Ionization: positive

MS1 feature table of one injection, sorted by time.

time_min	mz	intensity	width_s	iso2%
0.10	186.960	2.8e1	4	-
0.13	143.960	2.4e1	11	-
0.25	118.944	1.6e1	9	-
0.25	130.967	5.1e1	23	-
0.25	186.957	3.9e1	9	-
0.34	113.963	5.1e1	15	-
0.37	142.964	1.7e1	10	-
0.38	186.957	2.5e1	3	-
0.41	130.964	3.7e1	4	-
0.46	128.951	3.9e1	9	-
0.47	135.945	1.7e1	12	-
0.55	118.947	1.7e1	3	-
0.56	145.928	2.6e1	9	-
0.56	143.960	2.5e1	7	-
0.57	158.961	8.2e1	8	-
0.58	113.965	4.9e1	13	-
0.58	128.952	3.8e1	8	-
0.61	130.967	5.0e1	7	-
0.62	118.941	1.6e1	6	-
0.70	243.013	4.9e1	4	-
0.70	232.931	3.9e1	3	-
0.70	713.800	3.6e1	3	-
0.70	123.043	3.4e1	4	-
0.70	145.939	3.3e1	3	-
0.70	170.062	2.0e1	3	-
0.71	614.868	8.7e1	3	-
0.71	496.908	8.2e1	3	-
0.71	296.942	7.9e1	4	-
0.71	411.930	7.8e1	4	-
0.71	584.884	7.6e1	4	-
0.71	674.816	7.4e1	4	-
0.71	100.025	6.5e1	5	-
0.71	611.882	6.2e1	3	-
0.71	755.838	5.8e1	3	-
0.71	110.309	5.3e1	3	-
0.71	756.847	5.2e1	3	-
0.71	869.830	5.1e1	3	-
0.71	727.847	5.1e1	3	-
0.71	483.846	5.0e1	4	-
0.71	241.997	4.6e1	4	-
0.71	757.829	4.5e1	3	-
0.71	616.854	4.4e1	3	-
0.71	482.854	4.1e1	4	-
0.71	297.940	3.4e1	4	-
0.71	698.860	3.3e1	3	-
0.71	156.014	2.3e1	4	-
0.71	711.806	2.1e1	3	-
0.72	555.850	8.8e1	3	-
0.72	613.864	8.2e1	5	-
0.72	610.890	7.4e1	4	-
0.72	450.904	7.2e1	3	-
0.72	301.899	6.0e1	4	-
0.72	703.780	5.9e1	5	-
0.72	899.803	5.3e1	3	-
0.72	870.821	5.3e1	4	-
0.72	582.890	5.2e1	4	-
0.72	497.907	5.2e1	3	-
0.72	285.897	5.1e1	4	-
0.72	117.948	4.9e1	4	-
0.72	132.999	4.8e1	5	-
0.72	263.936	4.6e1	4	-
0.72	704.795	4.4e1	2	-
0.72	871.809	4.4e1	4	-
0.72	446.831	4.2e1	3	-
0.72	242.004	3.8e1	5	-
0.72	928.780	2.7e1	3	-
0.72	826.799	2.4e1	3	-
0.72	559.842	2.4e1	4	-
0.72	423.949	2.1e1	4	-
0.72	338.920	1.9e1	3	-
0.72	1070.755	1.7e1	3	-
0.73	255.941	9.0e1	4	-
0.73	702.787	8.8e1	5	-
0.73	525.898	7.1e1	4	-
0.73	452.896	5.3e1	4	-
0.73	116.988	4.7e1	4	-
0.73	328.892	2.4e1	3	-
0.73	570.833	1.8e1	3	-
0.74	100.027	5.7e1	4	-
0.74	105.005	5.6e1	4	-
0.74	454.889	3.5e1	4	-
0.74	130.017	3.2e1	4	-
0.74	149.956	2.6e1	4	-
0.74	512.812	2.4e1	4	-
0.79	838.540	8.0e1	3	-
0.84	348.774	8.2e1	4	-
0.85	120.066	6.0e1	4	-
0.85	131.053	6.5e1	4	-
0.86	310.823	9.0e1	4	-
0.86	149.063	8.4e1	3	-
0.89	159.049	4.9e1	3	-
0.90	591.041	3.3e1	2	-
0.91	193.067	4.3e1	2	-
0.92	289.091	8.7e1	3	-
0.92	344.133	3.5e1	3	-
0.92	191.104	2.8e1	3	-
0.93	322.086	7.4e1	3	-
0.93	174.076	5.2e1	2	-
0.93	115.039	4.7e1	4	-
0.93	175.111	4.2e1	4	-
0.93	152.059	4.1e1	3	-
0.94	279.047	8.6e1	2	-
0.94	738.145	8.6e1	3	-
0.94	136.063	7.8e1	4	-
0.94	134.045	7.2e1	13	-
0.94	739.153	7.2e1	3	-
0.94	673.172	5.2e1	3	-
0.94	645.167	4.8e1	3	-
0.94	381.634	4.3e1	3	-
0.94	541.128	4.1e1	2	-
0.94	451.052	3.8e1	3	-
0.94	525.664	3.8e1	3	-
0.94	157.014	2.9e1	7	-
0.94	106.054	2.1e1	4	-
0.95	381.547	8.5e1	4	-
0.95	354.102	4.5e1	2	-
0.95	715.122	2.8e1	2	-
0.95	477.169	2.5e1	6	-
0.96	776.114	5.3e1	3	-
0.96	455.107	3.7e1	3	-
0.96	396.033	3.5e1	5	-
0.96	1201.237	6.4e1	3	-
0.96	499.114	5.6e1	8	-
0.97	219.026	2.0e1	7	-
0.97	105.113	1.9e1	8	-
0.97	256.122	1.9e1	4	-
0.98	169.012	5.1e1	4	-
0.98	227.019	4.6e1	3	-
0.99	565.045	4.6e1	4	-
0.99	518.998	4.3e1	4	-
0.99	212.848	2.7e1	6	-
1.00	222.943	4.2e1	4	-
1.00	501.028	2.6e1	7	-
1.00	416.875	2.2e1	4	-
1.01	518.009	3.0e1	4	-
1.01	554.954	2.6e1	8	-
1.01	707.207	2.1e1	5	-
1.01	798.121	1.9e1	5	-
1.02	123.047	4.5e1	5	-
1.02	531.060	2.1e1	7	-
1.03	874.085	2.2e1	4	-
1.04	837.130	2.5e1	7	-
1.06	463.071	3.3e1	4	-
1.07	738.144	3.3e1	5	-
1.09	396.029	3.7e1	6	-
1.09	210.943	2.9e1	5	-
1.10	143.033	2.2e1	6	-
1.11	102.055	2.1e1	10	-
1.12	247.043	7.0e1	9	-
1.12	184.073	2.1e1	3	-
1.12	165.055	4.7e1	9	-
1.12	291.022	2.3e1	5	-
1.12	363.011	2.0e1	4	-
1.13	230.992	4.7e1	9	-
1.14	264.018	3.2e1	9	-
1.14	118.088	2.9e1	4	-
1.15	231.974	2.4e1	4	-
1.15	205.951	2.2e1	7	-
1.16	157.012	4.1e1	3	-
1.16	304.146	1.7e1	3	-
1.18	118.083	2.5e1	4	-
1.18	165.054	5.4e1	5	-
1.18	215.012	1.9e1	6	-
1.20	134.044	4.2e1	10	-
1.20	396.036	2.9e1	4	-
1.20	258.107	1.7e1	5	-
1.23	362.993	4.3e1	3	-
1.23	230.989	5.0e1	10	-
1.24	128.952	1.9e1	3	-
1.24	305.136	1.8e1	6	-
1.25	247.040	3.2e1	4	-
1.25	150.065	3.1e1	3	-
1.27	490.182	2.0e1	5	-
1.30	544.085	2.5e1	3	-
1.32	308.092	7.2e1	2	-
1.32	356.152	6.2e1	4	-
1.33	136.061	7.6e1	3	-
1.33	101.026	2.2e1	4	-
1.33	215.016	2.0e1	7	-
1.34	115.039	3.4e1	16	-
1.34	185.008	6.7e1	5	-
1.34	138.054	3.1e1	8	-
1.34	111.011	2.0e1	8	-
1.36	129.017	6.8e1	12	-
1.36	382.084	5.4e1	3	-
1.36	393.987	2.3e1	8	-
1.36	158.961	2.0e1	14	-
1.36	451.979	1.9e1	7	-
1.37	189.039	3.5e1	14	-
1.37	275.994	2.6e1	7	-
1.40	134.042	2.7e1	4	-
1.41	128.953	1.8e1	2	-
1.41	151.066	1.7e1	6	-
1.42	102.055	1.7e1	7	-
1.43	104.055	4.1e1	5	-
1.43	453.965	1.8e1	5	-
1.45	230.987	3.7e1	3	-
1.47	118.085	2.2e1	4	-
1.48	277.033	8.2e1	8	-
1.48	148.060	5.8e1	10	-
1.48	141.015	3.0e1	6	-
1.48	115.039	2.7e1	11	-
1.48	364.065	1.8e1	3	-
1.49	449.976	7.4e1	3	-
1.49	113.024	6.9e1	3	-
1.49	143.035	6.1e1	4	-
1.49	405.981	5.3e1	3	-
1.49	462.983	3.3e1	4	-
1.50	222.060	6.8e1	4	-
1.50	125.024	4.8e1	6	-
1.51	407.027	5.2e1	4	-
1.51	391.976	4.1e1	3	-
1.51	682.925	2.5e1	3	-
1.51	111.008	8.9e1	5	-
1.51	409.026	5.8e1	4	-
1.51	175.025	5.5e1	4	-
1.51	147.029	4.9e1	6	-
1.51	189.124	3.5e1	4	-
1.51	187.111	2.5e1	3	-
1.52	440.985	6.9e1	4	-
1.52	130.047	6.4e1	5	-
1.52	175.021	4.8e1	4	-
1.52	431.929	2.0e1	6	-
1.53	201.959	3.1e1	2	-
1.53	449.965	1.9e1	3	-
1.56	229.155	8.5e1	5	-
1.57	348.070	4.5e1	6	-
1.58	246.146	1.7e1	3	-
1.59	153.038	2.7e1	7	-
1.59	346.120	1.8e1	7	-
1.60	158.965	3.0e1	4	-
1.60	130.965	2.2e1	7	-
1.62	275.986	2.4e1	4	-
1.63	130.970	2.1e1	9	-
1.63	383.075	1.7e1	5	-
1.64	228.967	5.5e1	4	-
1.64	141.960	4.2e1	6	-
1.68	277.029	3.2e1	6	-
1.69	170.080	3.0e1	8	-
1.70	147.042	2.0e1	7	-
1.70	127.038	2.0e1	7	-
1.71	130.967	2.2e1	4	-
1.71	127.043	1.8e1	5	-
1.73	524.195	3.6e1	19	-
1.73	128.950	2.7e1	10	-
1.73	322.582	1.8e1	4	-
1.75	158.963	4.4e1	19	-
1.75	141.959	4.3e1	16	-
1.75	205.033	2.1e1	4	-
1.76	143.956	1.8e1	9	-
1.77	124.048	4.5e1	11	-
1.78	348.068	5.7e1	4	-
1.78	166.059	6.2e1	15	-
1.79	556.131	3.5e1	3	-
1.80	696.081	5.7e1	3	-
1.80	313.565	3.5e1	3	-
1.82	106.048	1.7e1	5	-
1.83	130.964	2.8e1	6	-
1.84	113.034	8.1e1	4	-
1.84	145.047	2.1e1	3	-
1.84	241.157	6.2e1	4	-
1.84	323.086	3.4e1	2	-
1.85	205.033	6.0e1	5	-
1.85	128.955	2.0e1	3	-
1.86	147.044	6.7e1	6	-
1.86	219.134	3.7e1	3	-
1.86	145.012	2.0e1	8	-
1.87	275.015	7.2e1	5	-
1.87	666.067	6.8e1	4	-
1.87	148.055	1.7e1	3	-
1.88	298.564	5.3e1	4	-
1.88	189.957	2.7e1	3	-
1.89	205.036	6.7e1	5	-
1.89	159.027	5.0e1	2	-
1.89	152.060	4.7e1	4	-
1.89	259.048	3.5e1	7	-
1.89	152.054	3.0e1	4	-
1.89	217.953	2.1e1	3	-
1.90	241.155	7.6e1	10	-
1.90	247.130	3.9e1	3	-
1.90	113.964	2.7e1	20	-
1.90	316.078	2.2e1	3	-
1.91	170.043	8.5e1	4	-
1.91	142.050	3.4e1	5	-
1.92	169.012	3.1e1	7	-
1.96	158.960	3.9e1	3	-
1.96	128.955	2.6e1	3	-
1.97	411.015	2.5e1	3	-
1.97	121.066	2.0e1	3	-
1.99	219.133	6.4e1	4	-
2.00	113.966	3.3e1	4	-
2.00	649.216	2.8e1	2	-
2.03	288.201	4.1e1	2	-
2.03	116.071	3.9e1	6	-
2.04	284.096	6.7e1	3	-
2.05	435.211	2.2e1	4	-
2.09	128.950	3.7e1	9	-
2.09	143.119	1.8e1	4	-
2.11	141.958	5.3e1	18	-
2.11	184.060	5.0e1	4	-
2.11	153.017	1.7e1	5	-
2.16	114.064	1.9e1	6	-
2.16	203.139	4.0e1	3	-
2.16	114.969	1.8e1	4	-
2.16	123.039	1.7e1	4	-
2.18	166.084	1.9e1	5	-
2.19	158.961	8.6e1	6	-
2.19	203.081	3.9e1	3	-
2.20	568.143	4.5e1	5	-
2.22	150.054	5.5e1	4	-
2.22	179.067	2.1e1	4	-
2.24	306.044	3.9e1	5	-
2.25	275.105	3.1e1	3	-
2.25	151.097	2.5e1	4	-
2.26	160.074	1.8e1	4	-
2.27	351.105	5.4e1	3	-
2.27	158.963	8.1e1	7	-
2.27	130.966	5.8e1	20	-
2.27	335.129	5.3e1	4	-
2.28	166.088	1.8e1	5	-
2.29	538.133	7.5e1	4	-
2.30	538.124	6.3e1	4	-
2.30	181.063	3.1e1	5	-
2.30	186.957	2.4e1	10	-
2.30	109.031	1.7e1	4	-
2.33	388.220	4.6e1	6	-
2.33	243.049	1.7e1	6	-
2.33	283.129	8.1e1	3	-
2.33	128.951	4.2e1	19	-
2.33	166.085	2.5e1	4	-
2.34	120.082	1.9e1	6	-
2.36	215.140	3.7e1	4	-
2.37	314.183	4.1e1	5	-
2.37	271.072	3.7e1	4	-
2.38	271.078	3.6e1	4	-
2.38	243.049	1.7e1	6	-
2.38	203.060	1.7e1	3	-
2.39	130.969	4.7e1	6	-
2.42	321.098	5.2e1	4	-
2.42	121.085	3.5e1	3	-
2.43	305.120	4.8e1	3	-
2.43	141.960	4.1e1	9	-
2.44	281.112	3.9e1	3	-
2.44	389.205	1.7e1	4	-
2.45	158.960	8.3e1	4	-
2.49	116.071	1.8e1	4	-
2.50	189.953	4.1e1	4	-
2.50	171.026	2.9e1	3	-
2.51	141.956	2.7e1	4	-
2.52	219.968	6.0e1	4	-
2.54	103.053	5.3e1	4	-
2.55	149.058	7.3e1	3	-
2.56	188.039	4.3e1	3	-
2.59	398.144	3.8e1	4	-
2.59	186.959	2.7e1	7	-
2.60	141.957	3.8e1	6	-
2.60	221.079	2.1e1	3	-
2.61	130.965	4.5e1	11	-
2.62	332.187	2.8e1	5	-
2.64	117.103	1.9e1	3	-
2.65	261.041	8.4e1	3	-
2.65	369.999	7.9e1	3	-
2.65	155.029	4.7e1	3	-
2.65	385.111	4.5e1	5	-
2.65	141.961	4.1e1	7	-
2.66	249.125	5.3e1	3	-
2.66	158.003	1.7e1	10	-
2.66	128.953	6.0e1	37	-
2.70	202.108	6.2e1	3	-
2.71	494.235	2.1e1	4	-
2.72	173.130	4.8e1	2	-
2.72	201.120	2.7e1	4	-
2.73	279.135	5.8e1	2	-
2.73	132.104	1.6e1	3	-
2.75	158.080	2.9e1	6	-
2.76	246.143	3.7e1	4	-
2.77	331.000	7.0e1	6	-
2.77	159.029	8.0e1	4	-
2.77	260.161	6.0e1	4	-
2.77	330.995	5.4e1	7	-
2.78	141.959	3.5e1	5	-
2.80	111.020	2.2e1	10	-
2.83	186.955	3.3e1	5	-
2.84	132.102	4.4e1	3	-
2.84	526.018	4.4e1	3	-
2.85	159.029	7.3e1	4	-
2.85	254.090	4.9e1	3	-
2.86	599.184	2.2e1	3	-
2.89	235.145	8.6e1	2	-
2.89	360.212	2.7e1	4	-
2.91	363.162	8.6e1	2	-
2.92	229.158	4.3e1	4	-
2.93	335.105	7.9e1	4	-
2.93	243.136	6.3e1	3	-
2.93	135.100	6.1e1	3	-
2.93	614.212	1.8e1	3	-
2.94	168.061	3.1e1	3	-
2.95	229.152	4.0e1	7	-
2.95	141.960	3.9e1	25	-
2.95	213.156	2.0e1	6	-
